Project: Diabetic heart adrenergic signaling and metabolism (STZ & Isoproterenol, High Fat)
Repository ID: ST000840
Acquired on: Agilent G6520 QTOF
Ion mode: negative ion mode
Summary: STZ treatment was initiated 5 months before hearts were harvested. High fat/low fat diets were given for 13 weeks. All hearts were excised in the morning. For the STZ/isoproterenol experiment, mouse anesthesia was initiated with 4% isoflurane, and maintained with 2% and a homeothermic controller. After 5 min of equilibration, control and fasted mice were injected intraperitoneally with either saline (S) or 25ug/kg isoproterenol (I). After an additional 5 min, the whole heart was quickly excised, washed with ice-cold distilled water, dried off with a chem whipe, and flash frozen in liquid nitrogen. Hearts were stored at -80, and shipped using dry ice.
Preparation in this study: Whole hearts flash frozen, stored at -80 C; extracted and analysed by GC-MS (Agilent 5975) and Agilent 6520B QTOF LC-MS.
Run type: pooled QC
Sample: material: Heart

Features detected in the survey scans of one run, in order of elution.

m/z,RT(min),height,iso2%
357.824,10.24,1.7e3,-
360.113,10.24,1.3e3,-
791.534,10.24,1.0e3,-
519.091,10.24,8.8e2,-
764.489,10.26,4.4e3,-
247.029,10.26,2.1e3,-
208.835,10.26,1.4e3,-
986.447,10.26,1.4e3,-
360.108,10.26,1.3e3,-
885.499,10.26,1.3e3,-
721.477,10.26,1.0e3,-
415.783,10.26,8.5e2,-
150.878,10.27,4.4e3,-
155.056,10.27,3.8e3,-
929.490,10.27,1.5e3,-
274.041,10.27,1.1e3,-
773.504,10.29,2.6e3,-
209.013,10.29,1.4e3,-
834.492,10.29,1.3e3,-
823.467,10.29,1.1e3,-
846.481,10.31,2.2e3,-
444.656,10.31,1.8e3,-
860.506,10.31,1.5e3,-
984.447,10.31,1.3e3,-
848.466,10.31,1.3e3,-
325.022,10.31,1.1e3,-
249.026,10.31,1.0e3,-
807.459,10.31,9.6e2,-
770.498,10.31,9.0e2,-
871.537,10.32,4.0e3,-
441.116,10.32,3.6e3,-
926.491,10.32,2.8e3,-
251.100,10.32,2.4e3,-
136.885,10.32,1.9e3,-
443.114,10.32,1.8e3,-
560.571,10.32,1.7e3,-
446.655,10.32,1.4e3,-
215.022,10.32,1.3e3,-
558.574,10.32,1.3e3,-
187.097,10.32,1.2e3,-
852.476,10.32,1.2e3,-
851.466,10.32,1.2e3,-
833.492,10.34,2.3e3,-
328.743,10.34,2.0e3,-
135.023,10.34,1.5e3,-
324.749,10.34,1.4e3,-
232.913,10.34,8.8e2,-
272.783,10.36,2.1e3,-
502.614,10.36,2.1e3,-
208.923,10.36,1.6e3,-
649.437,10.36,1.4e3,-
247.106,10.36,1.3e3,-
259.909,10.36,9.8e2,-
820.442,10.37,3.4e3,-
146.050,10.37,2.6e3,-
258.909,10.37,2.6e3,-
699.452,10.37,2.3e3,-
442.660,10.37,1.9e3,-
805.466,10.37,1.8e3,-
959.944,10.37,1.6e3,-
500.617,10.37,1.6e3,-
504.611,10.37,1.5e3,-
768.509,10.37,1.5e3,-
442.118,10.37,1.4e3,-
797.512,10.37,1.3e3,-
301.036,10.37,1.1e3,-
564.567,10.37,9.4e2,-
506.611,10.37,9.2e2,-
330.740,10.37,8.8e2,-
135.886,10.37,8.5e2,-
232.108,10.39,3.6e3,-
395.085,10.39,3.6e3,-
794.523,10.39,3.2e3,46
928.491,10.39,2.6e3,-
326.745,10.39,2.3e3,-
195.033,10.39,1.8e3,-
210.831,10.39,1.8e3,-
765.516,10.39,1.7e3,-
822.454,10.39,1.6e3,-
212.828,10.39,1.3e3,-
386.701,10.39,1.1e3,-
312.895,10.39,1.1e3,-
231.123,10.39,1.1e3,-
198.949,10.39,1.0e3,-
367.229,10.39,1.0e3,-
991.922,10.39,1.0e3,-
701.464,10.39,1.0e3,-
336.078,10.39,1.0e3,-
394.088,10.39,9.5e2,-
880.403,10.39,8.9e2,-
930.487,10.39,8.9e2,-
330.905,10.39,8.7e2,-
127.037,10.41,2.3e3,-
154.872,10.41,1.6e3,-
217.108,10.41,1.4e3,-
562.568,10.41,1.3e3,-
132.910,10.41,1.1e3,-
160.055,10.41,9.4e2,-
213.045,10.41,8.9e2,-
806.469,10.42,1.4e3,-
215.025,10.42,1.4e3,-
254.024,10.42,1.4e3,-
872.533,10.42,1.4e3,-
304.085,10.42,1.3e3,-
271.985,10.42,8.8e2,-
252.819,10.42,8.7e2,-
844.531,10.44,3.2e3,-
469.084,10.44,1.3e3,-
197.797,10.44,1.2e3,-
269.966,10.44,1.1e3,-
144.037,10.44,9.4e2,-
245.100,10.44,8.9e2,-
270.963,10.45,3.0e3,-
847.492,10.45,1.8e3,-
260.833,10.47,1.3e3,-
314.797,10.47,1.2e3,-
256.839,10.49,4.1e3,-
198.882,10.49,3.8e3,-
258.836,10.49,2.9e3,-
200.879,10.49,2.6e3,-
207.062,10.49,2.1e3,-
243.057,10.49,2.1e3,-
260.831,10.49,1.2e3,-
422.756,10.49,1.1e3,-
420.758,10.49,1.1e3,-
152.928,10.49,9.7e2,-
180.917,10.50,3.6e3,-
304.843,10.50,3.1e3,-
405.137,10.50,1.3e3,-
198.951,10.50,1.2e3,-
154.939,10.50,1.1e3,-
238.873,10.52,2.9e3,-
167.032,10.52,1.9e3,-
204.957,10.52,1.6e3,-
364.797,10.52,1.4e3,-
246.969,10.52,1.1e3,-
458.809,10.52,1.0e3,-
392.839,10.54,1.5e3,-
270.960,10.54,1.5e3,-
503.158,10.54,1.4e3,-
400.851,10.54,1.3e3,-
180.995,10.54,1.1e3,-
450.799,10.54,1.0e3,-
412.801,10.54,1.0e3,-
262.859,10.54,8.9e2,-
402.795,10.54,8.7e2,-
286.878,10.55,2.6e3,-
352.847,10.55,2.5e3,-
248.883,10.55,2.4e3,-
240.870,10.55,2.1e3,-
344.836,10.55,1.5e3,-
182.914,10.55,1.2e3,-
204.961,10.55,9.6e2,-
228.920,10.57,3.2e3,-
294.890,10.57,2.3e3,-
162.951,10.57,1.4e3,-
214.942,10.57,1.4e3,-
346.834,10.57,1.1e3,-
468.764,10.57,9.2e2,-
256.950,10.59,1.2e3,-
822.541,10.59,8.7e2,-
216.961,10.60,4.1e3,-
190.984,10.60,2.0e3,-
306.840,10.60,1.7e3,-
362.802,10.60,1.3e3,-
280.968,10.60,1.2e3,-
236.013,10.60,1.1e3,-
334.884,10.60,1.0e3,-
354.844,10.60,9.0e2,-
410.805,10.62,1.6e3,-
144.960,10.62,1.4e3,-
232.990,10.62,1.2e3,-
874.496,10.62,1.0e3,-
288.875,10.62,1.0e3,-
150.990,10.64,3.6e3,-
168.955,10.64,2.4e3,-
208.947,10.64,2.1e3,-
334.880,10.64,1.3e3,-
214.945,10.64,1.3e3,-
168.997,10.64,1.1e3,-
214.036,10.65,3.2e3,-
244.990,10.65,2.8e3,-
208.950,10.65,1.9e3,-
143.044,10.65,1.9e3,-
206.982,10.65,1.5e3,-
335.019,10.65,1.2e3,-
257.058,10.65,1.1e3,-
293.021,10.67,4.6e3,-
202.034,10.67,3.6e3,-
172.014,10.67,1.5e3,-
203.028,10.67,1.4e3,-
313.038,10.67,1.3e3,-
860.499,10.67,1.1e3,-
294.018,10.67,9.6e2,-
296.831,10.67,9.3e2,-
848.568,10.69,1.8e3,-
898.585,10.69,1.4e3,-
166.945,10.69,1.4e3,-
130.043,10.69,1.4e3,-
306.989,10.69,1.3e3,-
807.961,10.69,1.2e3,-
397.060,10.69,1.1e3,-
72.988,10.69,8.9e2,-
215.041,10.70,1.8e3,-
201.154,10.70,1.0e3,-
874.508,10.70,9.8e2,-
822.543,10.70,9.6e2,-
274.915,10.70,8.7e2,-
470.759,10.72,8.6e2,-
181.040,10.74,4.9e3,-
807.447,10.74,8.7e2,-
270.963,10.75,1.4e3,-
833.495,10.75,1.0e3,-
125.010,10.75,9.5e2,-
279.054,10.77,1.8e3,-
829.475,10.77,1.2e3,-
262.858,10.77,1.0e3,-
137.028,10.79,3.6e3,-
217.042,10.79,2.7e3,-
383.099,10.80,3.2e3,-
846.486,10.80,1.8e3,-
769.470,10.82,1.3e3,-
805.456,10.82,1.1e3,-
256.224,10.82,1.1e3,-
180.998,10.82,1.1e3,-
99.001,10.82,8.8e2,-
174.008,10.84,3.1e3,-
134.039,10.84,1.4e3,-
258.067,10.84,1.1e3,-
262.860,10.84,9.1e2,-
830.482,10.84,8.5e2,-
162.951,10.85,1.7e3,-
878.557,10.85,1.4e3,-
896.563,10.85,1.3e3,-
302.042,10.85,1.3e3,-
344.834,10.85,1.2e3,-
150.014,10.87,1.7e3,-
405.140,10.87,1.3e3,-
302.121,10.87,9.7e2,-
405.132,10.89,1.3e3,-
833.504,10.89,1.1e3,-
160.052,10.90,1.9e3,-
829.478,10.90,1.3e3,-
163.051,10.90,1.2e3,-
198.950,10.92,9.6e2,-
298.028,10.94,2.3e3,-
216.077,10.94,1.1e3,-
144.021,10.94,9.5e2,-
974.581,10.95,2.7e3,27
315.110,10.95,1.9e3,-
164.968,10.95,1.4e3,-
784.460,10.95,9.6e2,-
420.075,10.95,9.3e2,-
188.032,10.95,9.3e2,-
444.184,10.97,3.7e3,-
300.092,10.97,3.2e3,-
298.031,10.97,3.0e3,-
256.064,10.97,2.5e3,-
176.974,10.97,2.1e3,-
225.081,10.97,2.0e3,-
262.055,10.97,2.0e3,-
304.053,10.97,1.5e3,-
300.025,10.97,1.3e3,-
320.011,10.97,1.2e3,-
204.958,10.97,1.1e3,-
632.228,10.97,8.8e2,-
321.067,10.99,4.6e3,-
239.103,10.99,4.0e3,-
278.046,10.99,2.9e3,-
548.156,10.99,2.4e3,-
334.008,10.99,1.6e3,-
451.163,10.99,1.5e3,-
116.028,10.99,1.2e3,-
336.001,10.99,1.1e3,-
400.037,10.99,9.3e2,-
452.159,11.00,4.9e3,12
451.159,11.00,1.5e3,-
558.345,11.00,1.3e3,-
317.109,11.00,1.2e3,-
355.988,11.02,1.0e3,-
248.959,11.02,8.7e2,-
344.835,11.05,8.6e2,-
232.055,11.05,8.5e2,-
217.107,11.07,2.2e3,-
806.457,11.07,8.9e2,-
765.500,11.09,1.1e3,-
872.519,11.09,9.3e2,-
243.053,11.10,2.8e3,-
256.061,11.12,8.6e2,-
770.490,11.15,8.6e2,-
185.984,11.18,2.7e3,-
207.965,11.18,1.5e3,-
821.441,11.18,8.8e2,-
769.471,11.20,1.2e3,-
255.969,11.20,8.6e2,-
421.209,11.23,1.3e3,-
701.165,11.23,1.1e3,-
116.959,11.27,2.9e3,-
847.456,11.28,9.2e2,-
773.501,11.33,2.8e3,-
806.456,11.33,9.0e2,-
833.494,11.35,1.8e3,-
256.841,11.35,1.4e3,-
450.076,11.35,1.2e3,-
857.487,11.35,8.7e2,-
173.015,11.37,1.2e3,-
451.072,11.38,3.8e3,-
792.546,11.38,1.8e3,-
195.800,11.38,1.1e3,-
468.086,11.40,1.6e3,-
231.051,11.42,2.3e3,-
280.223,11.42,9.2e2,-
750.498,11.42,9.0e2,-
820.544,11.43,2.4e3,-
307.096,11.43,1.4e3,-
146.038,11.45,2.6e3,-
253.034,11.45,8.8e2,-
195.075,11.47,2.0e3,-
103.034,11.48,4.2e3,-
819.561,11.48,2.2e3,-
846.489,11.48,1.5e3,-
178.050,11.48,1.1e3,-
442.118,11.48,8.5e2,-
820.532,11.52,2.3e3,-
197.797,11.53,1.2e3,-
765.497,11.53,1.1e3,-
834.495,11.53,9.5e2,-
233.043,11.55,1.2e3,-
821.437,11.55,8.5e2,-
230.136,11.57,1.1e3,-
443.112,11.57,1.0e3,-
134.887,11.58,2.6e3,-
845.534,11.60,1.2e3,-
229.999,11.60,9.5e2,-
818.559,11.62,4.2e3,-
147.057,11.62,3.7e3,-
247.031,11.63,1.5e3,-
519.089,11.63,9.0e2,-
187.062,11.65,3.5e3,-
820.543,11.65,2.3e3,-
738.480,11.68,1.0e3,-
204.077,11.70,1.6e3,-
821.544,11.70,1.2e3,-
793.549,11.70,1.0e3,-
105.012,11.72,1.2e3,-
391.055,11.72,9.3e2,-
189.077,11.73,1.7e3,-
248.962,11.73,1.1e3,-
180.930,11.73,8.8e2,-
154.937,11.76,1.5e3,-
244.894,11.76,1.0e3,-
443.119,11.76,9.0e2,-
262.859,11.78,1.4e3,-
196.890,11.78,9.1e2,-
864.535,11.80,1.0e3,-
272.814,11.80,9.2e2,-
110.065,11.81,9.9e2,-
846.483,11.83,1.1e3,-
172.997,11.85,4.4e3,-
211.056,11.85,1.1e3,-
230.961,11.85,8.8e2,-
188.969,11.86,2.6e3,-
208.974,11.86,1.6e3,-
283.044,11.88,1.3e3,-
1112.949,11.88,8.8e2,-
845.518,11.91,8.7e2,-
248.958,11.93,1.1e3,-
326.842,11.93,9.8e2,-
263.043,11.93,8.7e2,-
262.860,11.96,1.4e3,-
352.768,11.98,8.7e2,-
318.832,12.00,8.9e2,-
172.947,12.01,2.5e3,-
846.487,12.01,9.0e2,-
958.212,12.01,8.5e2,-
204.902,12.05,4.6e3,-
1009.981,12.05,9.9e2,-
188.925,12.06,1.1e3,-
336.793,12.06,1.1e3,-
179.046,12.06,9.9e2,-
252.053,12.08,2.5e3,-
280.830,12.10,1.2e3,-
286.793,12.10,9.2e2,-
156.983,12.11,2.1e3,-
154.933,12.11,1.9e3,-
260.866,12.11,1.3e3,-
354.760,12.11,1.1e3,-
845.525,12.11,9.3e2,-
230.831,12.13,1.1e3,-
368.736,12.13,9.2e2,-
156.988,12.16,3.1e3,-
154.906,12.16,2.0e3,-
326.836,12.16,1.2e3,-
236.902,12.16,8.6e2,-
233.034,12.18,1.6e3,-
238.851,12.20,1.2e3,-
335.066,12.20,1.0e3,-
380.072,12.21,1.5e3,-
192.969,12.21,1.2e3,-
368.740,12.21,8.8e2,-
